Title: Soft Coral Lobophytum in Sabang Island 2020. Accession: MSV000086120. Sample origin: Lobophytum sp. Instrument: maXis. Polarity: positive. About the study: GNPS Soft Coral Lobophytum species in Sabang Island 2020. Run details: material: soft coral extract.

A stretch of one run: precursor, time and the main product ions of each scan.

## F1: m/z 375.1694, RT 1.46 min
233.098:9999 343.141:2981 373.191:2295 375.170:1164 234.102:1115 247.115:1068 373.156:456 217.064:358 344.145:344 157.078:257 359.174:239 287.114:227 121.074:213 189.070:212 345.143:206 105.039:203 203.048:198 315.148:198 235.105:195 233.062:194 148.025:186 133.075:183 131.058:171 355.180:166 357.161:162 215.126:157 199.093:156 119.058:150 201.109:144 191.046:141 129.042:137 159.052:137 165.028:136 223.130:133 133.040:132 187.090:131

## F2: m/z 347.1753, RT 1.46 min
157.076:9999 135.054:7978 119.057:7621 163.052:7592 171.095:7084 145.077:6952 143.060:6655 105.039:6547 133.075:6450 161.073:6127 131.059:5888 173.072:5834 169.078:5424 177.068:5214 107.055:5136 147.055:4934 175.053:4851 185.110:4609 189.070:4506 159.093:4484 93.038:4382 129.042:4250 155.061:4172 209.111:4130 213.110:4062 151.051:4021 199.093:4008 149.035:3974 159.057:3896 175.089:3847 195.096:3811 203.087:3806 91.021:3798 147.092:3757 201.071:3752 185.074:3596

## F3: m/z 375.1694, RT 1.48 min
233.098:9999 373.190:3313 343.140:2993 375.169:1090 247.113:794 234.102:792 203.049:680 344.143:438 217.066:423 119.056:376 357.161:324 93.039:310 287.118:283 107.057:261 315.151:236 159.093:235 357.190:235 169.077:231 163.049:227 133.074:216 215.122:216 135.054:213 359.169:208 225.106:202 191.049:199 147.093:197 105.043:196 161.073:187 317.161:184 372.175:180 157.076:177 211.129:170 248.116:170 159.056:168 191.086:168 235.100:157

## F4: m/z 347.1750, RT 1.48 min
119.057:9999 105.039:9936 163.052:9433 171.094:8627 143.059:8354 131.059:7939 173.074:7890 161.072:7651 157.077:7533 133.074:7358 145.076:7255 135.053:6991 159.056:6943 147.055:6586 121.037:6264 169.077:5991 211.092:5922 177.070:5776 109.035:5693 175.053:5551 183.095:5551 91.021:5541 189.069:5522 159.092:5351 195.097:5004 156.068:4826 129.042:4716 185.074:4709 107.056:4614 142.051:4606 149.071:4594 199.091:4553 191.087:4504 187.091:4204 181.080:4191 197.075:4067

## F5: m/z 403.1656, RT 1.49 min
403.166:9999 271.079:7750 387.169:6275 233.096:6201 257.064:4749 357.121:4647 373.193:4295 401.186:3798 357.155:3622 373.153:3572 119.057:3513 219.046:3302 401.149:3168 163.048:3058 189.069:3026 247.114:2984 369.159:2907 359.136:2773 273.130:2755 301.165:2723 371.174:2336 217.065:2260 245.062:2168 259.114:2033 385.152:1975 371.139:1957 177.066:1857 263.113:1774 221.062:1756 259.080:1681 187.052:1672 343.174:1647 358.226:1571 243.087:1554 341.164:1554 117.041:1538

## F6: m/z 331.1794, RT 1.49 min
147.055:9999 131.058:9110 159.093:8505 119.057:8227 145.075:7480 159.056:6874 169.078:6840 171.094:6840 105.039:6537 143.060:6415 157.078:6410 187.091:6230 133.074:6147 163.052:6015 173.073:5986 135.055:5805 175.053:5454 109.035:5410 107.056:5380 149.071:5288 93.038:4968 199.092:4960 209.113:4663 155.062:4643 161.072:4482 183.094:4450 185.111:4355 147.091:4336 121.036:4267 177.069:4260 197.113:4145 175.089:4074 189.070:4062 129.043:4030 142.051:3999 91.021:3960

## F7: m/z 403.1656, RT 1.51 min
271.079:9999 373.188:9682 403.167:9477 387.171:4925 373.156:4616 357.121:3341 247.114:2930 401.188:2930 257.062:2736 259.116:2680 401.153:2555 233.097:2223 245.061:2173 369.162:1978 291.145:1923 371.142:1858 189.068:1771 358.232:1700 188.026:1657 357.157:1607 273.135:1558 285.094:1558 359.136:1558 371.172:1357 272.082:1319 119.057:1302 343.181:1292 185.036:1280 219.045:1264 183.095:1221 105.039:1198 325.135:1188 315.141:1171 389.179:1085 261.096:1079 173.071:1062

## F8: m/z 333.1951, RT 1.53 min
145.076:9999 133.074:8031 119.057:7319 105.040:7109 157.076:7006 159.093:6601 135.054:6235 173.074:6215 169.078:6025 161.072:6005 131.058:5956 143.060:5854 171.094:5317 183.096:4934 147.092:4892 175.089:4868 159.056:4846 93.037:4802 177.070:4453 147.056:4367 91.021:4279 149.071:4279 187.090:4235 95.054:4128 173.110:3689 197.112:3515 199.090:3488 107.056:3423 156.069:3347 121.072:3259 185.111:3230 129.042:3152 185.074:3147 163.053:3066 155.060:3034 195.096:2990

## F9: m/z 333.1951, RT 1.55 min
157.078:9999 145.076:9237 105.040:9213 119.057:7895 131.058:7167 159.093:6952 143.060:6913 133.074:6596 161.073:6533 107.055:6171 93.038:5947 159.056:5864 169.078:5829 149.071:5761 117.041:5214 147.055:5170 171.094:5107 135.053:5092 155.061:4506 173.074:4472 211.129:4453 185.110:4318 95.053:4226 187.091:4226 183.096:4209 109.034:4140 175.090:4096 147.092:3986 91.022:3789 197.113:3693 173.110:3645 177.069:3640 163.052:3620 123.052:3567 129.043:3496 201.108:3278

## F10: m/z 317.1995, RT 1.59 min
133.074:9999 119.057:9857 145.076:9560 157.077:9477 131.059:8715 143.060:8446 105.039:8276 107.054:7904 175.090:7568 159.094:7177 93.037:6430 161.072:6181 171.095:6157 147.091:6122 149.070:5800 173.110:5722 147.055:5659 183.096:5229 197.111:5107 163.088:4892 135.054:4851 169.078:4829 121.073:4567 159.057:4165 109.070:4050 173.074:4040 177.068:3693 201.108:3608 211.129:3540 95.055:3374 109.035:3352 203.123:3318 81.036:3222 195.097:3171 155.062:3103 117.041:3095

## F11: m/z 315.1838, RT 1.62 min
145.076:9999 119.056:9906 157.076:9486 105.039:9345 161.072:8539 143.060:8505 171.093:8466 133.074:8110 131.058:7670 169.078:7509 183.095:7265 107.055:7226 197.112:7118 93.037:6445 159.094:6044 163.052:5561 209.114:5224 213.110:5131 147.091:4851 173.111:4846 177.069:4748 121.073:4736 187.090:4680 195.096:4643 135.054:4536 185.112:4521 149.071:4516 182.087:4509 147.054:4443 129.043:4397 199.091:4397 297.172:4201 175.088:4191 225.109:4006 142.052:3896 173.073:3886

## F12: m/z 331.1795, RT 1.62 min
145.077:9999 119.057:9618 161.073:9511 105.039:7851 147.055:7397 143.060:7382 157.077:7275 131.058:6259 107.055:6201 133.075:6201 211.129:6059 171.096:5981 213.108:5947 183.096:5346 147.091:5331 155.061:5175 187.090:5112 169.079:5107 135.054:5078 239.126:4953 93.038:4580 209.113:4560 159.056:4399 177.068:4360 149.071:4318 173.073:3984 159.092:3979 165.068:3918 181.077:3864 173.110:3852 121.038:3845 109.036:3838 163.052:3825 189.073:3772 123.053:3730 197.113:3664

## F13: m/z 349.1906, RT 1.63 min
119.057:9999 105.040:9647 145.075:9272 131.059:8500 157.077:7494 161.073:7133 169.077:7133 107.055:6928 133.074:6923 149.070:6923 135.055:6498 173.075:6371 143.059:5834 177.069:5649 159.092:5576 163.052:5561 213.109:5551 171.093:5454 175.090:5170 121.073:5078 109.035:5063 93.037:4943 163.088:4714 123.052:4492 189.070:4406 175.055:4311 97.034:4035 155.062:3962 211.093:3889 173.111:3820 159.058:3794 195.096:3667 137.069:3652 147.091:3571 187.092:3559 151.051:3506

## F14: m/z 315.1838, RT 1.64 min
145.076:9999 119.057:9501 171.094:8798 105.040:8691 157.077:8583 159.093:7475 169.079:7133 133.075:6889 161.073:6025 197.112:5903 147.092:5571 135.054:5463 131.058:5244 107.055:5239 201.107:5102 143.060:5097 147.056:5048 182.088:4824 93.037:4687 185.111:4580 199.092:4443 183.095:4277 159.055:4135 177.069:4025 195.096:3991 149.071:3969 173.074:3962 211.131:3933 173.109:3901 187.090:3884 209.114:3823 163.052:3811 213.108:3796 175.090:3708 297.172:3654 155.061:3518

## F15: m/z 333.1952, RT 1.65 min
157.078:9999 145.075:9638 161.072:9530 131.059:8446 147.055:8031 239.127:7983 133.074:7724 159.092:7660 119.056:7533 169.078:7270 143.060:7250 105.039:7206 171.094:7177 211.129:6835 107.055:6537 149.071:6469 135.053:5790 175.090:5698 121.072:5576 159.056:5537 109.035:5214 173.073:5102 183.096:5082 165.068:4594 163.087:4545 147.091:4260 197.111:4260 121.036:4069 185.112:4008 197.074:3955 155.060:3906 163.052:3899 187.089:3747 156.068:3657 93.038:3608 213.109:3589

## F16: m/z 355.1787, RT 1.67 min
355.180:9999 105.039:2325 145.076:1964 157.077:1883 161.074:1795 159.093:1677 171.095:1553 147.089:1531 213.112:1457 121.070:1280 79.020:1258 131.061:1207 175.090:1177 109.035:1133 159.053:1133 153.073:1081 119.056:1052 135.053:1030 97.033:1008 143.061:1008 163.091:994 93.036:986 107.059:890 123.054:890 133.081:853 95.055:846 109.071:817 149.069:802 215.126:787 353.164:780 112.962:765 168.998:758 325.113:758 299.143:729 247.090:706 158.080:691

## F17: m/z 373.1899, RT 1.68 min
373.189:9999 371.175:4711 315.145:881 355.178:543 157.078:457 177.068:440 145.077:437 357.158:409 147.053:384 201.105:371 189.068:353 357.192:333 233.094:326 122.982:310 109.034:305 175.054:295 159.092:278 301.129:276 119.057:252 143.059:247 171.094:242 81.036:235 213.111:227 185.112:220 121.074:218 163.089:215 356.182:215 91.021:214 203.083:212 285.134:209 331.946:209 149.033:207 165.040:202 169.076:202 247.916:200 347.178:197

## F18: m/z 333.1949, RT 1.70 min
105.040:9999 161.072:8881 133.074:8417 107.055:7758 157.077:7128 119.057:7011 145.075:6904 169.077:6664 159.093:6601 109.036:6523 187.092:6381 149.071:6342 159.057:6220 135.053:6181 147.055:6161 173.073:6132 123.053:6044 143.059:5903 175.089:5488 171.095:5375 95.017:5307 163.089:5209 163.052:5195 93.037:5112 131.058:5039 147.092:4914 183.096:4511 155.061:4472 95.053:4331 197.111:4331 211.129:4111 81.036:4001 201.108:3774 129.043:3545 189.105:3420 109.072:3239

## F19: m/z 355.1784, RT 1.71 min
355.178:9999 119.057:4929 107.055:3298 183.095:2690 111.051:2607 159.092:2536 133.074:2512 149.072:2297 175.091:2179 143.062:2047 121.072:1893 157.074:1881 175.054:1857 105.039:1691 185.105:1691 353.197:1678 123.051:1595 185.074:1595 153.071:1535 289.096:1523 131.058:1500 147.091:1488 91.022:1465 215.123:1465 137.068:1393 145.078:1380 99.014:1345 141.067:1345 145.038:1322 195.095:1322 158.080:1262 325.122:1262 151.048:1250 117.039:1238 191.001:1238 129.041:1226

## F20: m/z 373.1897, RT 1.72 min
373.190:9999 371.174:5649 315.145:1079 355.177:486 133.074:355 105.040:348 91.022:323 159.094:317 145.075:316 357.189:288 201.071:285 137.069:267 155.061:263 356.186:258 107.056:240 93.038:229 109.032:214 215.088:214 229.905:214 123.051:213 316.147:213 164.997:211 157.077:206 149.071:197 317.157:196 299.111:194 131.058:191 189.069:191 119.056:185 185.075:184 333.192:182 203.053:181 343.140:178 209.117:173 175.088:171 309.129:167

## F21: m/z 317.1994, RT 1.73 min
133.075:9999 119.057:9379 145.076:8695 147.056:7162 157.078:6782 183.095:6630 161.072:6508 171.095:6445 93.038:6337 131.059:6157 107.056:6122 105.040:6093 143.059:5488 147.092:5410 159.056:5073 135.054:5014 169.078:4953 149.072:4877 159.093:4797 177.069:4797 117.041:4753 121.072:4748 175.089:4685 197.111:4565 199.128:4472 173.074:4392 185.111:4272 155.062:4094 95.054:4057 163.088:4013 81.036:3840 173.110:3674 201.107:3506 213.107:3393 187.090:3354 149.108:3215

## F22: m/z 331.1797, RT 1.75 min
161.072:9999 145.075:8842 157.077:7958 131.059:6967 119.057:6899 173.073:6327 183.096:6118 105.039:6103 143.060:6030 159.092:5732 135.055:5610 175.090:5434 155.061:5302 147.092:5268 107.055:5253 121.072:4870 133.075:4870 163.051:4741 169.077:4626 149.071:4458 171.095:4450 129.040:4375 147.055:4321 165.068:4223 209.114:4223 159.056:4199 91.022:4040 195.094:3911 109.035:3589 93.038:3574 199.091:3574 175.053:3537 173.110:3520 191.085:3322 187.090:3308 185.111:3269

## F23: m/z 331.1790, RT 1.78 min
119.057:9999 105.040:9162 145.076:8824 159.093:8571 149.070:8397 135.054:8051 133.075:6842 183.095:6732 197.112:6715 173.075:6576 121.036:6525 157.078:6327 147.056:5807 159.058:5773 107.056:5591 169.078:5524 121.072:5283 131.058:5283 163.053:5143 155.063:5012 161.073:4877 93.037:4822 171.094:4814 147.090:4505 91.023:4399 189.106:4323 187.091:4258 189.071:4258 195.097:4173 143.059:4125 196.105:4059 185.075:4000 151.049:3901 109.035:3884 213.107:3793 209.113:3694

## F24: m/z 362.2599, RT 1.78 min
145.076:9999 343.180:8549 157.077:8165 133.074:6226 119.057:6176 143.059:5328 169.079:5105 135.053:4974 183.095:4966 171.094:4768 131.059:4645 93.037:4468 107.054:4312 105.038:4196 155.060:3863 173.110:3701 147.054:3634 109.033:3446 159.094:3446 197.113:3421 123.052:3218 161.072:3140 149.070:3077 91.021:2936 147.091:2936 159.056:2734 175.089:2719 175.054:2649 344.182:2510 195.096:2337 117.041:2281 95.053:2188 181.080:2171 97.034:2140 199.126:2130 156.069:2125

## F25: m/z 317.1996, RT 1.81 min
119.057:9999 105.039:8471 145.076:7987 131.059:7655 133.074:7641 157.076:7406 93.037:6830 143.061:6264 107.055:6201 171.094:6196 159.093:6191 169.077:6064 197.112:5956 135.054:5654 173.110:5463 161.072:5165 173.073:5034 147.092:4873 147.055:4848 121.073:4675 185.111:4621 175.088:4499 183.095:4318 159.057:4235 149.070:4008 177.069:3930 213.107:3698 209.116:3659 91.022:3564 163.088:3474 182.086:3342 201.109:3271 135.091:3164 187.092:3132 199.127:3132 109.035:3071

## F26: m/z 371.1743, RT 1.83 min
371.174:9999 369.159:627 327.150:409 355.175:345 109.033:318 133.073:308 105.039:307 157.077:301 353.163:291 185.111:287 131.060:284 91.022:278 159.091:266 121.071:240 171.095:237 183.093:233 135.054:232 173.075:232 107.055:225 161.073:217 95.055:216 108.058:216 189.067:215 119.058:213 163.049:213 109.071:210 243.921:208 129.043:204 147.093:204 369.200:202 170.084:194 163.089:193 181.081:191 229.906:190 233.100:182 299.118:179

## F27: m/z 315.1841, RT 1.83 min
157.077:9999 119.057:9311 145.076:9281 171.094:8617 197.112:7729 105.039:7660 133.075:7592 169.078:7294 131.059:7201 161.073:7162 183.095:6337 143.060:6064 147.055:5649 149.073:5414 225.109:5288 121.073:5229 159.092:5205 185.111:5151 147.092:4782 173.110:4748 177.069:4650 107.056:4636 135.054:4609 93.037:4372 199.092:4126 195.096:4074 163.051:3925 175.089:3918 182.088:3820 181.080:3811 201.109:3747 239.127:3698 173.073:3691 187.091:3518 165.067:3476 159.056:3437

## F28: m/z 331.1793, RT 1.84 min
157.076:9999 161.074:8642 147.054:8461 131.059:8124 105.039:7695 145.076:7548 135.054:6586 119.056:6557 143.061:6415 149.070:6293 199.091:5922 155.062:5766 107.055:5527 183.095:5463 169.078:5400 173.074:5361 187.092:5205 133.074:5082 159.056:4519 171.095:4270 175.089:4253 197.112:4253 163.053:3972 175.052:3938 121.037:3813 93.038:3706 159.093:3696 95.054:3689 129.043:3657 147.092:3571 121.072:3542 109.035:3308 225.111:3120 163.089:3071 185.112:3064 213.109:3047

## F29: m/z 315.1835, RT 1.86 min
105.040:9999 145.076:9706 161.072:8866 157.077:8598 133.075:8363 119.057:8207 107.055:8129 131.059:7958 171.094:7753 143.060:7631 147.092:6523 183.095:5956 159.093:5932 169.079:5742 195.097:5414 213.109:5019 209.113:4731 197.113:4611 173.111:4536 91.022:4526 199.091:4304 182.086:4282 163.052:4279 93.038:4069 175.090:4052 185.111:4011 159.057:3986 156.068:3960 149.071:3830 199.128:3830 173.074:3755 147.055:3733 211.131:3635 135.054:3613 177.067:3581 201.108:3554

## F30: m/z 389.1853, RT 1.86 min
389.184:9999 177.066:2416 387.171:2261 341.125:1849 371.173:995 207.079:974 355.143:768 359.139:749 357.158:723 373.188:663 233.097:659 359.172:619 299.149:603 342.124:599 231.082:580 331.176:460 163.051:453 315.142:446 261.130:431 133.073:428 343.141:422 369.160:394 317.159:388 343.177:384 107.056:372 95.017:334 259.116:326 159.054:310 317.129:308 121.073:304 131.057:300 327.184:283 285.133:282 173.072:259 145.075:253 327.139:253

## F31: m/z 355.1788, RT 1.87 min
355.176:9999 93.039:3662 147.091:3435 171.096:3423 135.052:3088 105.038:2756 91.021:2649 133.072:2636 173.073:2636 119.055:2597 145.075:2597 161.073:2344 213.107:2276 163.050:2064 353.202:1970 177.067:1931 353.161:1891 129.042:1864 160.096:1811 297.175:1784 147.055:1758 149.071:1758 339.184:1731 187.124:1717 159.093:1598 221.113:1571 165.068:1531 179.063:1518 137.071:1492 251.161:1451 281.096:1398 131.056:1384 121.073:1372 215.126:1332 218.109:1332 207.118:1305

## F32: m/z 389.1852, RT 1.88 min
389.186:9999 177.066:2759 387.170:1878 371.174:1555 341.126:1496 357.156:1136 233.097:1058 207.079:1001 299.148:970 359.137:798 355.142:761 373.188:672 343.177:542 315.144:527 205.100:504 342.129:495 329.162:473 231.082:453 343.137:449 359.172:439 215.085:404 261.132:384 269.095:374 119.057:354 369.158:354 161.070:343 372.177:338 245.096:330 203.050:319 201.069:301 327.180:300 149.074:291 135.053:281 317.158:274 147.055:269 157.079:261

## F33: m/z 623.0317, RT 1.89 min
623.032:9999 540.004:8426 477.985:3185 558.015:2540 393.963:1899 475.989:1724 455.983:1444 415.966:1199 413.970:1134 331.943:873 351.951:834 541.003:691 289.930:597 478.982:390 457.979:376

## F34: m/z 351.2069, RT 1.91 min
145.075:9999 175.090:9853 161.072:8485 119.057:8437 173.074:7885 135.054:7807 159.093:7543 171.094:6625 149.071:6567 157.077:6562 107.055:6552 133.075:6479 147.092:6386 121.073:6025 315.184:5976 269.175:5912 297.171:5776 105.040:5419 185.111:5019 123.053:4650 131.058:4638 177.069:4333 95.053:4272 93.037:4091 143.061:4043 209.113:3996 287.187:3921 195.095:3838 169.078:3613 183.095:3549 135.090:3527 211.130:3527 199.091:3449 197.112:3425 187.090:3405 163.088:3371

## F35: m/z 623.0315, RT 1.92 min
623.032:9999 540.003:7791 477.986:2843 558.014:2352 393.963:1660 475.988:1554 455.982:1305 413.970:975 541.006:890 415.966:847 331.943:796 351.950:510 289.928:403 457.979:394 353.946:380

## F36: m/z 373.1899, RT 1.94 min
373.189:9999 371.175:1764 157.076:318 355.177:273 133.073:226 147.089:186 119.055:183 161.075:159 357.195:156 177.068:153 105.039:148 145.075:141 301.167:141 137.069:138 239.127:130 355.947:125 125.032:119 149.070:117 109.071:112 247.923:112 203.048:111 171.094:110 182.088:110 343.146:108 185.111:107 243.121:106 313.940:102 163.052:102 327.151:101 95.058:99 135.054:99 242.109:98 315.184:95 327.183:95 341.126:95 91.023:95

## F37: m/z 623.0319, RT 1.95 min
623.032:9999 540.003:8204 477.985:2991 558.015:2457 393.963:1728 455.983:1475 475.989:1420 415.966:1133 413.971:1105 541.006:904 331.943:819 351.950:597 289.931:575 457.979:511

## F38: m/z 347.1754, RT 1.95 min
163.052:9999 135.054:7587 157.076:6567 105.039:5864 133.075:5844 149.072:5351 225.109:5331 143.059:5263 119.057:5048 131.059:4943 173.073:4873 159.056:4602 145.074:4448 345.157:4350 161.072:4306 171.094:4301 169.079:3925 175.053:3886 95.054:3789 159.093:3689 177.068:3574 123.052:3562 147.092:3457 183.094:3332 121.072:3330 107.055:3320 175.089:3293 133.038:3264 151.049:3227 213.108:3205 185.112:3183 229.106:3161 211.094:3100 121.037:3088 187.091:3071 93.038:3066

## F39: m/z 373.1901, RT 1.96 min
373.190:9999 371.174:2268 131.059:496 163.050:371 301.164:351 84.994:301 217.066:295 161.074:270 171.093:268 315.147:250 143.057:244 357.195:223 177.068:220 355.182:220 81.036:207 241.103:207 329.163:185 157.074:184 187.054:175 215.089:172 133.074:171 191.044:170 223.131:170 284.162:169 247.917:166 327.181:165 161.034:163 173.074:163 119.053:161 125.067:159 185.074:152 139.086:151 195.094:151 359.172:151 213.108:150 203.085:146

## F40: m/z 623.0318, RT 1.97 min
623.031:9999 540.004:8235 477.984:3030 558.015:2605 455.983:1574 393.964:1570 475.990:1546 413.970:1130 415.967:1097 541.006:945 331.942:808 351.950:721 457.980:535 289.929:519 478.982:425
